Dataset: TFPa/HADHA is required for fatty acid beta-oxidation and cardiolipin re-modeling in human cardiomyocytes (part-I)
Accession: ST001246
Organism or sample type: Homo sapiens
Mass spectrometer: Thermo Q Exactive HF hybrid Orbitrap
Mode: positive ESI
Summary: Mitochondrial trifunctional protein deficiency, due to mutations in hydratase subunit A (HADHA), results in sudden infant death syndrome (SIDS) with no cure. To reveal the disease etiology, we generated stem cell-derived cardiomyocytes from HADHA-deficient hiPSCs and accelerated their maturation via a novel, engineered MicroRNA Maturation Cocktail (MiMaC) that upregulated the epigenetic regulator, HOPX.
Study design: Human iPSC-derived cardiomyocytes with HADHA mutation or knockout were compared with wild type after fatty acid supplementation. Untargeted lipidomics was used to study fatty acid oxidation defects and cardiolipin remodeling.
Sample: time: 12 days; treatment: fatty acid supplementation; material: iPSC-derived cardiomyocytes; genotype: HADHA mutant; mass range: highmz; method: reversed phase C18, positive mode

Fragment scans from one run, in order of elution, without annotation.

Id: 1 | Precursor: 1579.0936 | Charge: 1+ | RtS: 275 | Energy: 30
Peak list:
mz 76.753 intens 62
mz 86.096 intens 140
mz 109.529 intens 69
mz 127.594 intens 64
mz 146.981 intens 451
mz 184.074 intens 144
mz 304.192 intens 191
mz 304.231 intens 162
mz 601.522 intens 67
mz 621.482 intens 363
mz 712.517 intens 91
mz 745.471 intens 267
mz 804.550 intens 1000
mz 890.676 intens 80
mz 910.957 intens 78

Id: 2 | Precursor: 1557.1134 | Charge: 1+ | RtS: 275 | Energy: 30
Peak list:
mz 86.096 intens 43
mz 119.914 intens 39
mz 124.222 intens 40
mz 183.470 intens 41
mz 184.074 intens 1000
mz 197.396 intens 42
mz 304.207 intens 253
mz 696.883 intens 47
mz 782.564 intens 156
mz 968.217 intens 45
mz 1288.312 intens 45

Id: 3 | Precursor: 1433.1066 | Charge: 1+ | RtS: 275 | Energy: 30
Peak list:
mz 71.073 intens 12
mz 86.096 intens 96
mz 104.107 intens 16
mz 125.000 intens 55
mz 184.073 intens 1000
mz 198.090 intens 12
mz 703.576 intens 53
mz 730.539 intens 67
mz 913.610 intens 13
mz 1433.105 intens 30

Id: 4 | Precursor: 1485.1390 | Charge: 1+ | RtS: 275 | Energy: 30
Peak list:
mz 71.073 intens 12
mz 86.096 intens 95
mz 104.107 intens 20
mz 125.000 intens 56
mz 184.073 intens 1000
mz 304.227 intens 10
mz 703.576 intens 47
mz 782.567 intens 73
mz 965.624 intens 15
mz 1485.142 intens 29

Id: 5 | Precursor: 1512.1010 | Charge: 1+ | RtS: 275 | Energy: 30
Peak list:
mz 86.096 intens 111
mz 125.000 intens 53
mz 184.073 intens 1000
mz 185.077 intens 19
mz 198.088 intens 15
mz 304.208 intens 25
mz 730.538 intens 93
mz 756.551 intens 31
mz 782.568 intens 92
mz 1512.106 intens 59

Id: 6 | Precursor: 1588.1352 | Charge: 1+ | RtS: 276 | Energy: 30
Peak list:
mz 71.087 intens 18
mz 86.096 intens 131
mz 89.731 intens 26
mz 104.107 intens 26
mz 125.000 intens 89
mz 136.191 intens 27
mz 143.337 intens 23
mz 162.312 intens 24
mz 184.074 intens 1000
mz 273.525 intens 23
mz 304.210 intens 150
mz 312.988 intens 20
mz 379.431 intens 22
mz 473.296 intens 23
mz 657.719 intens 25
mz 726.556 intens 33
mz 782.565 intens 51
mz 806.562 intens 115
mz 1240.807 intens 25
mz 1464.648 intens 25

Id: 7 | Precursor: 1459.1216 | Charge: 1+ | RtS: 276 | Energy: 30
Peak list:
mz 71.073 intens 12
mz 86.096 intens 98
mz 104.107 intens 23
mz 125.000 intens 55
mz 184.073 intens 1000
mz 703.575 intens 54
mz 756.554 intens 77
mz 939.623 intens 14
mz 1459.117 intens 35

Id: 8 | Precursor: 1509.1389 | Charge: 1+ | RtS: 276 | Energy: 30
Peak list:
mz 86.096 intens 116
mz 98.984 intens 11
mz 104.107 intens 19
mz 125.000 intens 57
mz 184.073 intens 1000
mz 304.195 intens 12
mz 703.574 intens 51
mz 806.569 intens 88
mz 989.635 intens 13
mz 1509.134 intens 31

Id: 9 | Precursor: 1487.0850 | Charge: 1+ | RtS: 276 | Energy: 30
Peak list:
mz 86.096 intens 85
mz 104.107 intens 18
mz 125.000 intens 46
mz 184.073 intens 1000
mz 185.077 intens 104
mz 198.089 intens 15
mz 704.587 intens 12
mz 730.537 intens 39
mz 731.541 intens 36
mz 756.554 intens 31
mz 757.557 intens 33
mz 782.566 intens 11
mz 783.567 intens 19
mz 784.573 intens 11
mz 1487.106 intens 56

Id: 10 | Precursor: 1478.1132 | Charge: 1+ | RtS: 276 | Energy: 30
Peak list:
mz 86.097 intens 55
mz 125.000 intens 20
mz 156.202 intens 13
mz 184.073 intens 1000
mz 304.206 intens 54
mz 352.411 intens 11
mz 703.572 intens 70
mz 710.545 intens 15
mz 1432.497 intens 15

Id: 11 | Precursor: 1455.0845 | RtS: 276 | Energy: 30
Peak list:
mz 71.073 intens 33
mz 86.096 intens 332
mz 119.033 intens 17
mz 146.982 intens 311
mz 184.073 intens 294
mz 185.077 intens 25
mz 198.090 intens 29
mz 211.882 intens 17
mz 304.207 intens 102
mz 542.491 intens 735
mz 543.491 intens 29
mz 547.472 intens 68
mz 569.455 intens 242
mz 666.482 intens 647
mz 693.446 intens 135
mz 711.700 intens 26
mz 725.558 intens 1000
mz 726.555 intens 33
mz 752.520 intens 502
mz 1056.823 intens 18
mz 1455.105 intens 129

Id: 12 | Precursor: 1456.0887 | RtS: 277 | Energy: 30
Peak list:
mz 71.073 intens 47
mz 86.096 intens 579
mz 146.982 intens 745
mz 152.196 intens 39
mz 184.074 intens 274
mz 185.077 intens 65
mz 198.089 intens 68
mz 304.198 intens 173
mz 396.225 intens 44
mz 406.865 intens 46
mz 435.374 intens 41
mz 542.491 intens 830
mz 543.493 intens 600
mz 547.464 intens 46
mz 569.452 intens 246
mz 570.455 intens 248
mz 666.483 intens 706
mz 667.487 intens 526
mz 693.445 intens 155
mz 694.443 intens 87
mz 711.880 intens 60
mz 725.558 intens 978
mz 726.559 intens 1000
mz 752.518 intens 568
mz 753.521 intens 645
mz 844.077 intens 41
mz 1456.094 intens 289

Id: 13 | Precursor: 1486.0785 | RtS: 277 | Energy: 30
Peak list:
mz 86.096 intens 102
mz 98.984 intens 12
mz 104.107 intens 17
mz 125.000 intens 55
mz 184.073 intens 1000
mz 185.077 intens 32
mz 198.089 intens 13
mz 703.576 intens 15
mz 704.575 intens 11
mz 730.539 intens 50
mz 756.553 intens 57
mz 782.570 intens 19
mz 783.572 intens 22

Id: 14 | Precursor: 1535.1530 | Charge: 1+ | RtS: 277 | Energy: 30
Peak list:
mz 86.096 intens 100
mz 104.107 intens 18
mz 125.000 intens 57
mz 184.073 intens 1000
mz 304.202 intens 22
mz 703.574 intens 53
mz 832.583 intens 82
mz 1535.156 intens 30

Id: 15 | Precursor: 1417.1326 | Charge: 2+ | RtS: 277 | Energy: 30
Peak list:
mz 86.096 intens 135
mz 104.107 intens 33
mz 125.000 intens 44
mz 146.981 intens 33
mz 184.073 intens 1000
mz 185.077 intens 18
mz 198.089 intens 43
mz 304.200 intens 43
mz 542.490 intens 187
mz 543.493 intens 41
mz 666.482 intens 157
mz 667.484 intens 37
mz 703.572 intens 97
mz 704.576 intens 18
mz 711.458 intens 15
mz 725.555 intens 215
mz 726.558 intens 60
mz 1066.339 intens 13
mz 1406.114 intens 36
mz 1407.124 intens 29
mz 1428.137 intens 52
mz 1429.105 intens 46

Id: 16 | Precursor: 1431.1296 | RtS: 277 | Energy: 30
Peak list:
mz 75.094 intens 28
mz 86.096 intens 484
mz 104.107 intens 38
mz 125.000 intens 53
mz 146.982 intens 272
mz 184.073 intens 1000
mz 198.088 intens 41
mz 219.802 intens 31
mz 304.220 intens 178
mz 542.490 intens 476
mz 543.494 intens 618
mz 544.497 intens 405
mz 545.500 intens 50
mz 666.482 intens 292
mz 667.489 intens 402
mz 668.487 intens 335
mz 669.489 intens 128
mz 703.563 intens 49
mz 713.576 intens 42
mz 725.554 intens 440
mz 726.560 intens 606
mz 727.562 intens 503
mz 728.563 intens 304
mz 1431.113 intens 65

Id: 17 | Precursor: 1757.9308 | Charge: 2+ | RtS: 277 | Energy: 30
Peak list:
mz 86.097 intens 80
mz 104.107 intens 21
mz 125.000 intens 46
mz 184.073 intens 1000
mz 185.076 intens 25
mz 304.195 intens 14
mz 703.575 intens 92
mz 704.580 intens 20
mz 886.636 intens 16
mz 1406.139 intens 107
mz 1407.141 intens 47

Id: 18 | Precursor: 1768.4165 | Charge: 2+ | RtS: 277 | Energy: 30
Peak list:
mz 86.096 intens 133
mz 104.107 intens 27
mz 125.000 intens 44
mz 146.982 intens 30
mz 184.073 intens 1000
mz 185.077 intens 44
mz 198.089 intens 30
mz 304.210 intens 32
mz 542.490 intens 177
mz 543.495 intens 56
mz 666.485 intens 166
mz 667.487 intens 50
mz 703.576 intens 96
mz 704.582 intens 39
mz 725.556 intens 159
mz 726.562 intens 70
mz 886.639 intens 11
mz 1406.143 intens 60
mz 1407.152 intens 68
mz 1428.128 intens 65
mz 1429.122 intens 67
mz 1430.116 intens 11
mz 2131.674 intens 10

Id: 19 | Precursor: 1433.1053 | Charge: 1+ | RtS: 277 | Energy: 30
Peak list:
mz 86.096 intens 81
mz 104.107 intens 20
mz 125.000 intens 45
mz 184.073 intens 1000
mz 198.089 intens 10
mz 703.575 intens 62
mz 730.538 intens 88
mz 913.603 intens 17
mz 1433.104 intens 35

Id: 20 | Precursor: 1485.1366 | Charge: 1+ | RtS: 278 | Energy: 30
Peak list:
mz 71.073 intens 12
mz 86.096 intens 115
mz 98.984 intens 12
mz 104.107 intens 17
mz 125.000 intens 66
mz 184.073 intens 1000
mz 198.089 intens 11
mz 304.198 intens 13
mz 703.574 intens 52
mz 782.569 intens 78
mz 965.635 intens 13
mz 1485.135 intens 29

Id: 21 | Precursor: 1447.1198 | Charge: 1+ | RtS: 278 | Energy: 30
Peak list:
mz 86.096 intens 104
mz 104.107 intens 22
mz 125.000 intens 52
mz 184.073 intens 1000
mz 198.089 intens 10
mz 304.216 intens 29
mz 703.577 intens 60
mz 744.556 intens 74
mz 927.614 intens 11
mz 1447.122 intens 42

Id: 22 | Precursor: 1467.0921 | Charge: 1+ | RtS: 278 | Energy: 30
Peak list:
mz 86.097 intens 75
mz 125.000 intens 43
mz 184.073 intens 1000
mz 304.227 intens 19
mz 642.947 intens 11
mz 647.864 intens 10
mz 703.576 intens 80
mz 764.559 intens 47
mz 945.003 intens 10

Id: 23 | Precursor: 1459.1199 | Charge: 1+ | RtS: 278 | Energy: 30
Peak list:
mz 86.096 intens 103
mz 104.107 intens 16
mz 125.000 intens 60
mz 184.073 intens 1000
mz 703.575 intens 54
mz 756.554 intens 80
mz 939.617 intens 16
mz 1459.118 intens 31

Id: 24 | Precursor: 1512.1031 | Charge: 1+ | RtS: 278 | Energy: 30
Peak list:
mz 71.073 intens 17
mz 86.096 intens 119
mz 125.000 intens 58
mz 184.073 intens 1000
mz 185.077 intens 19
mz 304.213 intens 27
mz 730.536 intens 23
mz 756.553 intens 97
mz 782.568 intens 19
mz 1512.096 intens 45

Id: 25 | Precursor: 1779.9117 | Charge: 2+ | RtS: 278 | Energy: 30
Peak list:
mz 71.073 intens 32
mz 80.615 intens 26
mz 86.097 intens 242
mz 89.232 intens 23
mz 112.802 intens 20
mz 146.982 intens 151
mz 184.074 intens 151
mz 198.089 intens 39
mz 304.200 intens 82
mz 542.490 intens 954
mz 543.493 intens 125
mz 627.576 intens 24
mz 640.954 intens 24
mz 666.483 intens 800
mz 667.483 intens 124
mz 725.557 intens 1000
mz 726.557 intens 185
mz 1309.425 intens 26
mz 1374.636 intens 28
mz 1428.115 intens 318
mz 1429.101 intens 135
mz 1536.945 intens 24
mz 1631.690 intens 34
mz 1940.190 intens 27

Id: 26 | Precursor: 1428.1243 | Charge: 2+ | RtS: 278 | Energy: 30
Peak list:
mz 71.073 intens 23
mz 74.050 intens 17
mz 74.055 intens 13
mz 80.613 intens 25
mz 80.619 intens 19
mz 86.096 intens 183
mz 146.982 intens 151
mz 198.089 intens 32
mz 280.262 intens 13
mz 502.497 intens 30
mz 520.509 intens 14
mz 542.491 intens 812
mz 543.495 intens 13
mz 666.483 intens 649
mz 717.591 intens 10
mz 725.557 intens 1000
mz 726.561 intens 11
mz 1428.123 intens 245

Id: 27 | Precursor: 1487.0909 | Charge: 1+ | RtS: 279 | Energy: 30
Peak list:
mz 71.073 intens 11
mz 86.096 intens 93
mz 104.107 intens 15
mz 125.000 intens 56
mz 184.073 intens 1000
mz 185.077 intens 84
mz 186.078 intens 11
mz 198.089 intens 13
mz 704.576 intens 12
mz 730.539 intens 33
mz 731.542 intens 28
mz 756.552 intens 36
mz 757.555 intens 31
mz 783.572 intens 17
mz 1487.102 intens 50

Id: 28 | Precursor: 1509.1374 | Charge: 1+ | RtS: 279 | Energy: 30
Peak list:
mz 86.097 intens 105
mz 98.984 intens 11
mz 104.107 intens 22
mz 125.000 intens 52
mz 184.073 intens 1000
mz 304.229 intens 14
mz 703.574 intens 42
mz 806.572 intens 57
mz 1509.115 intens 23

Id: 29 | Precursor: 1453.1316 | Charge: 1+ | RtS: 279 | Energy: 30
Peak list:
mz 86.096 intens 73
mz 104.107 intens 24
mz 125.000 intens 45
mz 184.073 intens 1000
mz 304.210 intens 15
mz 703.576 intens 76
mz 750.565 intens 43
mz 933.622 intens 15
mz 1453.129 intens 32

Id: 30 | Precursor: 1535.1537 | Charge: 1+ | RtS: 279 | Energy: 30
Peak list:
mz 86.097 intens 87
mz 104.107 intens 10
mz 125.000 intens 50
mz 184.073 intens 1000
mz 304.221 intens 27
mz 703.573 intens 54
mz 832.582 intens 84

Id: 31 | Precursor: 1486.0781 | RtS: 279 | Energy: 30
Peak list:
mz 71.073 intens 11
mz 86.096 intens 100
mz 98.984 intens 10
mz 104.107 intens 18
mz 125.000 intens 53
mz 184.073 intens 1000
mz 185.077 intens 43
mz 198.089 intens 12
mz 703.577 intens 21
mz 704.578 intens 16
mz 730.537 intens 36
mz 756.554 intens 40
mz 782.569 intens 22
mz 783.573 intens 25

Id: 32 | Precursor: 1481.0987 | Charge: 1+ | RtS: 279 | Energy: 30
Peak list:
mz 71.073 intens 28
mz 85.962 intens 23
mz 86.097 intens 365
mz 125.000 intens 30
mz 146.982 intens 261
mz 184.074 intens 1000
mz 185.077 intens 54
mz 198.089 intens 36
mz 304.186 intens 46
mz 304.225 intens 93
mz 504.104 intens 25
mz 542.401 intens 30
mz 542.491 intens 610
mz 595.470 intens 235
mz 666.481 intens 470
mz 711.713 intens 29
mz 719.459 intens 108
mz 725.558 intens 697
mz 730.542 intens 30
mz 731.543 intens 93
mz 778.536 intens 428
mz 975.922 intens 33
mz 1122.410 intens 26
mz 1140.089 intens 24
mz 1481.121 intens 179

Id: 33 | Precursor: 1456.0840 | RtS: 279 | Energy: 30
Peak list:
mz 71.073 intens 30
mz 86.096 intens 372
mz 125.000 intens 66
mz 146.982 intens 286
mz 184.074 intens 1000
mz 185.077 intens 174
mz 186.078 intens 71
mz 198.089 intens 25
mz 266.812 intens 21
mz 304.193 intens 53
mz 304.233 intens 35
mz 542.491 intens 396
mz 543.496 intens 270
mz 569.452 intens 115
mz 570.453 intens 79
mz 666.482 intens 299
mz 667.492 intens 243
mz 693.446 intens 35
mz 704.581 intens 26
mz 725.558 intens 391
mz 726.560 intens 348
mz 752.521 intens 164
mz 753.522 intens 152
mz 1456.083 intens 124

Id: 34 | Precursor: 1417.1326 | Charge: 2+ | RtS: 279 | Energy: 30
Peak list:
mz 75.558 intens 11
mz 86.097 intens 143
mz 97.651 intens 14
mz 104.107 intens 27
mz 125.000 intens 43
mz 128.138 intens 10
mz 146.982 intens 23
mz 184.073 intens 1000
mz 185.077 intens 23
mz 198.089 intens 26
mz 304.207 intens 73
mz 407.333 intens 12
mz 542.492 intens 150
mz 543.494 intens 51
mz 666.484 intens 168
mz 667.482 intens 43
mz 703.573 intens 99
mz 713.539 intens 18
mz 725.557 intens 235
mz 726.552 intens 25
mz 764.611 intens 13
mz 953.724 intens 12
mz 1065.824 intens 15
mz 1406.130 intens 22
mz 1407.114 intens 19
mz 1428.111 intens 25
mz 1429.113 intens 42
mz 1430.117 intens 15

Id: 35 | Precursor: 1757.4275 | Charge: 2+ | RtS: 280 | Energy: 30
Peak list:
mz 75.014 intens 13
mz 86.096 intens 72
mz 125.000 intens 21
mz 128.900 intens 10
mz 184.046 intens 17
mz 184.073 intens 1000
mz 185.075 intens 15
mz 304.199 intens 59
mz 304.237 intens 21
mz 392.155 intens 12
mz 494.718 intens 12
mz 511.791 intens 17
mz 703.578 intens 94
mz 704.581 intens 14
mz 712.428 intens 12
mz 893.605 intens 11
mz 1406.134 intens 167
mz 1407.115 intens 59
mz 2403.605 intens 13

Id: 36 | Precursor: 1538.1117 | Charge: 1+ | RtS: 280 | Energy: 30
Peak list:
mz 86.096 intens 122
mz 125.000 intens 56
mz 184.073 intens 1000
mz 185.077 intens 13
mz 304.204 intens 35
mz 542.491 intens 12
mz 712.878 intens 10
mz 756.554 intens 94
mz 782.572 intens 93

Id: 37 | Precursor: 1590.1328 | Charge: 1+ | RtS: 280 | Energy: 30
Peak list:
mz 86.097 intens 110
mz 93.611 intens 22
mz 97.113 intens 19
mz 98.570 intens 21
mz 105.968 intens 21
mz 125.000 intens 42
mz 145.727 intens 22
mz 184.074 intens 1000
mz 185.077 intens 30
mz 304.227 intens 72
mz 550.218 intens 23
mz 649.486 intens 26
mz 710.594 intens 29
mz 1132.700 intens 23

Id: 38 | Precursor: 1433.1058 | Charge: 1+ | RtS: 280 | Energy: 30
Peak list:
mz 86.096 intens 98
mz 104.107 intens 17
mz 125.000 intens 52
mz 184.073 intens 1000
mz 198.089 intens 14
mz 703.576 intens 60
mz 730.539 intens 79
mz 913.605 intens 14
mz 1433.106 intens 39

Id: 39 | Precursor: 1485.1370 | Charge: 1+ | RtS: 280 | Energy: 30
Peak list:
mz 86.096 intens 89
mz 104.107 intens 18
mz 125.000 intens 46
mz 184.073 intens 1000
mz 198.089 intens 12
mz 703.575 intens 65
mz 782.570 intens 110
mz 965.631 intens 18
mz 1485.130 intens 36

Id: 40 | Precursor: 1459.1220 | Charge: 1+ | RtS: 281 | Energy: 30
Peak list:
mz 71.073 intens 10
mz 86.096 intens 92
mz 98.984 intens 10
mz 104.107 intens 20
mz 125.000 intens 45
mz 184.073 intens 1000
mz 198.089 intens 10
mz 703.575 intens 68
mz 756.554 intens 94
mz 939.620 intens 19
mz 1459.125 intens 41

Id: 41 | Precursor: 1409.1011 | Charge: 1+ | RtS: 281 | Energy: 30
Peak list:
mz 86.096 intens 96
mz 104.107 intens 17
mz 125.000 intens 53
mz 184.073 intens 1000
mz 185.077 intens 12
mz 703.575 intens 54
mz 706.538 intens 68
mz 889.604 intens 14
mz 1409.108 intens 33

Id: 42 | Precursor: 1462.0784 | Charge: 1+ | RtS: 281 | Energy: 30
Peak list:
mz 71.073 intens 10
mz 86.096 intens 97
mz 104.107 intens 13
mz 125.000 intens 46
mz 184.073 intens 1000
mz 185.077 intens 15
mz 198.089 intens 14
mz 706.538 intens 112
mz 756.553 intens 115
mz 1462.088 intens 76

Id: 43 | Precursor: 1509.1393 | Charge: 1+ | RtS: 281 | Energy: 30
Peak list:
mz 86.097 intens 122
mz 98.984 intens 14
mz 104.107 intens 21
mz 125.000 intens 63
mz 146.981 intens 30
mz 184.073 intens 1000
mz 304.197 intens 17
mz 703.574 intens 41
mz 806.568 intens 85
mz 1509.126 intens 36

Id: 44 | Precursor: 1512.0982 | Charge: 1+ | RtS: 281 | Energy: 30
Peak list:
mz 71.073 intens 10
mz 86.096 intens 106
mz 104.107 intens 12
mz 125.000 intens 49
mz 184.073 intens 1000
mz 185.077 intens 96
mz 186.077 intens 20
mz 198.089 intens 16
mz 304.213 intens 11
mz 706.538 intens 35
mz 707.541 intens 27
mz 708.540 intens 14
mz 756.555 intens 26
mz 757.557 intens 44
mz 758.560 intens 28
mz 806.576 intens 15
mz 807.576 intens 29
mz 808.580 intens 42

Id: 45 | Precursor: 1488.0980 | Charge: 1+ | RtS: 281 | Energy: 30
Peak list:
mz 71.073 intens 11
mz 86.096 intens 102
mz 104.107 intens 15
mz 125.000 intens 47
mz 184.073 intens 1000
mz 198.089 intens 15
mz 706.538 intens 113
mz 782.569 intens 122
mz 1488.099 intens 68

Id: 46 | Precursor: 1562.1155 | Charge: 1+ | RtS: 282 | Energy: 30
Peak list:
mz 71.073 intens 15
mz 86.097 intens 103
mz 104.107 intens 17
mz 125.000 intens 41
mz 146.982 intens 24
mz 184.073 intens 1000
mz 198.089 intens 17
mz 304.202 intens 18
mz 756.552 intens 94
mz 806.570 intens 110
mz 1562.119 intens 52

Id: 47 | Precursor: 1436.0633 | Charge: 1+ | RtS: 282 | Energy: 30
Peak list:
mz 86.097 intens 123
mz 104.107 intens 20
mz 125.000 intens 49
mz 146.982 intens 70
mz 184.073 intens 1000
mz 185.078 intens 22
mz 198.088 intens 23
mz 524.474 intens 11
mz 545.455 intens 14
mz 546.458 intens 12
mz 669.447 intens 12
mz 670.452 intens 15
mz 706.540 intens 78
mz 728.519 intens 36
mz 729.521 intens 47
mz 730.534 intens 97
mz 1436.072 intens 77

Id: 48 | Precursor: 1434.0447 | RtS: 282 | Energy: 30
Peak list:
mz 71.073 intens 33
mz 71.086 intens 35
mz 80.943 intens 38
mz 81.070 intens 13
mz 85.101 intens 17
mz 86.096 intens 280
mz 95.086 intens 31
mz 109.101 intens 28
mz 123.117 intens 12
mz 125.000 intens 13
mz 146.982 intens 654
mz 182.122 intens 11
mz 184.074 intens 276
mz 185.076 intens 13
mz 198.089 intens 46
mz 211.205 intens 14
mz 304.227 intens 18
mz 413.204 intens 14
mz 441.238 intens 17
mz 523.473 intens 196
mz 543.491 intens 12
mz 545.454 intens 330
mz 669.328 intens 13
mz 669.447 intens 281
mz 720.555 intens 17
mz 728.520 intens 1000
mz 729.517 intens 15
mz 1434.052 intens 178

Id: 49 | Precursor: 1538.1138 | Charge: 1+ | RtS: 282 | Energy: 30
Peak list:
mz 71.073 intens 13
mz 86.097 intens 132
mz 98.985 intens 11
mz 104.107 intens 17
mz 125.000 intens 61
mz 146.982 intens 13
mz 184.074 intens 1000
mz 198.089 intens 19
mz 304.206 intens 15
mz 706.541 intens 28
mz 756.554 intens 95
mz 782.570 intens 92
mz 832.587 intens 29
mz 1538.117 intens 57

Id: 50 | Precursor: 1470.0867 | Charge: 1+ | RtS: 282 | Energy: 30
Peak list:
mz 71.073 intens 12
mz 86.097 intens 104
mz 98.984 intens 12
mz 104.107 intens 16
mz 125.000 intens 48
mz 184.074 intens 1000
mz 198.089 intens 13
mz 304.228 intens 11
mz 706.539 intens 130
mz 764.558 intens 82
mz 1470.095 intens 43

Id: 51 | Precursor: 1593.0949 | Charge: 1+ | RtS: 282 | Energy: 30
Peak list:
mz 70.377 intens 11
mz 79.618 intens 10
mz 86.096 intens 90
mz 125.000 intens 51
mz 184.074 intens 1000
mz 185.076 intens 66
mz 219.681 intens 11
mz 222.198 intens 12
mz 274.751 intens 12
mz 304.226 intens 52
mz 493.924 intens 14
mz 706.536 intens 74
mz 707.539 intens 58
mz 712.054 intens 26
